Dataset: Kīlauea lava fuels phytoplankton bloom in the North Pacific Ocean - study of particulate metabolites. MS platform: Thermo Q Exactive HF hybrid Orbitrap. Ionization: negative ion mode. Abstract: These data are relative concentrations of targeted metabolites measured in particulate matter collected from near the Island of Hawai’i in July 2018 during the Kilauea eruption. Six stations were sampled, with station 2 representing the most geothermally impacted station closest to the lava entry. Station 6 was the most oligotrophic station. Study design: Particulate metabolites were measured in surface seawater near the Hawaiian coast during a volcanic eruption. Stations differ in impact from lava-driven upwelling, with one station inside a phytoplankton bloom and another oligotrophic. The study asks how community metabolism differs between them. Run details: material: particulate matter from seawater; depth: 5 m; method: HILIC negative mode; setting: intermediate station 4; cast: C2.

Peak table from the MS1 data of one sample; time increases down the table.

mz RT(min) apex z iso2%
227.720 18.43 1.3e5 - -
190.918 18.43 9.2e4 - -
234.947 18.43 5.9e4 - -
68.013 18.51 1.3e5 - -
155.999 18.51 1.2e5 - -
98.966 18.51 9.7e4 - -
121.051 18.51 8.7e4 - -
109.941 18.51 6.6e4 - -
129.055 18.51 5.9e4 - -
213.074 18.52 2.2e5 - -
172.976 18.54 9.5e4 - -
143.915 18.54 6.4e4 - -
61.009 18.56 9.5e4 - -
152.035 18.56 6.0e4 - -
61.002 18.57 1.6e5 - -
60.957 18.59 2.1e5 - -
264.943 18.59 1.1e5 - -
199.170 18.59 5.8e4 - -
60.974 18.60 1.3e5 - -
61.009 18.60 1.2e5 - -
60.967 18.60 1.0e5 - -
64.000 18.62 9.3e4 - -
60.980 18.63 9.5e4 - -
362.871 18.65 7.9e4 - -
60.974 18.66 1.2e5 - -
214.080 18.68 2.2e5 - -
107.933 18.68 1.1e5 - -
237.125 18.69 1.0e5 - -
87.008 18.73 8.1e4 - -
66.009 18.74 2.1e5 - -
91.029 18.74 2.0e5 - -
82.029 18.74 1.4e5 - -
118.040 18.74 1.3e5 - -
95.024 18.74 9.4e4 - -
263.912 18.74 5.7e4 - -
152.034 18.74 5.6e4 - -
98.955 18.77 8.5e4 - -
148.051 18.79 1.6e5 - -
134.035 18.79 1.2e5 - -
175.062 18.79 8.5e4 - -
193.973 18.79 5.4e4 - -
60.869 18.80 3.4e5 - -
145.051 18.82 1.9e5 - -
68.013 18.82 1.9e5 - -
92.024 18.82 1.7e5 - -
122.035 18.82 1.4e5 - -
120.056 18.82 1.2e5 - -
147.067 18.82 7.8e4 - -
162.976 18.82 7.7e4 - -
105.045 18.83 1.4e5 - -
136.051 18.83 1.2e5 - -
123.055 18.83 9.3e4 - -
310.899 18.83 6.3e4 - -
228.070 18.85 1.0e5 - -
60.979 18.87 9.6e4 - -
348.881 18.87 8.2e4 - -
96.976 18.87 7.4e4 - -
228.927 18.88 9.6e4 - -
81.045 18.88 8.7e4 - -
65.013 18.90 2.5e5 - -
158.925 18.90 1.6e5 - -
78.958 18.90 1.1e5 - -
118.941 18.91 1.9e5 - -
138.931 18.91 8.5e4 - -
60.980 18.97 1.2e5 - -
311.897 18.97 5.0e4 - -
212.834 18.99 1.1e5 - -
237.125 18.99 9.9e4 - -
61.004 19.00 1.4e5 - -
139.937 19.02 6.0e4 - -
214.832 19.05 1.0e5 - -
227.720 19.07 1.3e5 - -
263.912 19.08 9.3e4 - -
61.027 19.11 2.1e5 - -
86.024 19.11 7.9e4 - -
129.091 19.11 6.6e4 - -
122.035 19.13 1.3e5 - -
222.930 19.13 1.2e5 - -
89.023 19.13 9.4e4 - -
152.034 19.14 8.9e4 - -
98.955 19.16 7.5e4 - -
176.956 19.17 2.0e5 - -
87.008 19.17 7.5e4 - -
165.019 19.17 7.0e4 - -
346.872 19.19 3.3e5 - -
172.976 19.19 6.5e4 - -
109.040 19.22 3.3e5 - -
65.013 19.22 2.5e5 - -
120.056 19.22 1.1e5 - -
105.045 19.22 1.0e5 - -
109.941 19.22 1.0e5 - -
560.876 19.22 6.8e4 - -
84.008 19.22 4.9e4 - -
114.935 19.24 3.4e5 - -
82.029 19.24 1.5e5 - -
118.040 19.24 7.2e4 - -
61.027 19.25 2.2e5 - -
129.091 19.27 7.5e4 - -
61.036 19.28 1.7e5 - -
60.974 19.28 1.0e5 - -
